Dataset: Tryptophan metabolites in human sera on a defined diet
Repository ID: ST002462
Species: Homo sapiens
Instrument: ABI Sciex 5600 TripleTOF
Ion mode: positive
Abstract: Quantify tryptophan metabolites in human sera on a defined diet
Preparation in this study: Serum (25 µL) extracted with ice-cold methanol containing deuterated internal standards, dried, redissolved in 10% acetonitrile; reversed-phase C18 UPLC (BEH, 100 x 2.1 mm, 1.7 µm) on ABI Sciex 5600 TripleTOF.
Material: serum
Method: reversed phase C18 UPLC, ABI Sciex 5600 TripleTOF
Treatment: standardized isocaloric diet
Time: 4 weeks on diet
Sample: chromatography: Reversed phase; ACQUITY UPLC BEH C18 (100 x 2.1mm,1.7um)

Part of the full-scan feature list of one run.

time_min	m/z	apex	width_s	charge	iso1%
2.57	355.110	3.9e2	12	-	-
2.57	141.971	3.2e2	34	-	-
2.57	143.971	3.0e2	34	-	-
2.57	218.125	2.5e2	23	-	-
2.57	139.998	2.4e2	9	-	-
2.57	159.977	2.3e2	21	-	-
2.57	187.078	2.1e2	9	-	-
2.57	172.994	2.1e2	12	-	-
2.57	114.067	2.0e2	14	-	-
2.57	313.179	1.7e2	25	-	-
2.57	129.065	1.6e2	46	-	-
2.57	147.126	1.5e2	18	-	-
2.57	113.141	1.3e2	28	-	-
2.57	107.958	1.3e2	32	-	-
2.57	202.971	1.3e2	16	-	-
2.57	114.100	1.2e2	18	-	-
2.57	200.093	1.2e2	7	-	-
2.57	137.108	1.2e2	9	-	-
2.57	72.085	1.2e2	11	-	-
2.57	108.091	1.1e2	16	-	-
2.57	275.916	9.4e1	9	-	-
2.57	102.062	8.6e1	18	-	-
2.57	109.075	8.4e1	18	-	-
2.57	253.206	8.2e1	25	-	-
2.57	140.083	8.1e1	48	-	-
2.57	195.966	7.9e1	37	-	-
2.57	107.095	7.7e1	18	-	-
2.57	204.108	7.3e1	9	-	-
2.57	221.212	6.8e1	37	-	-
2.57	217.881	6.8e1	9	-	-
2.57	127.159	6.4e1	46	-	-
2.57	150.945	6.3e1	16	-	-
2.57	111.018	6.0e1	51	-	-
2.57	184.978	4.7e1	14	-	-
2.57	85.947	4.4e1	39	-	-
2.57	99.956	3.4e1	16	-	-
2.61	99.976	2.5e2	32	-	-
2.61	302.041	1.3e2	14	-	-
2.61	69.998	7.3e1	14	-	-
2.61	191.127	4.0e1	21	-	-
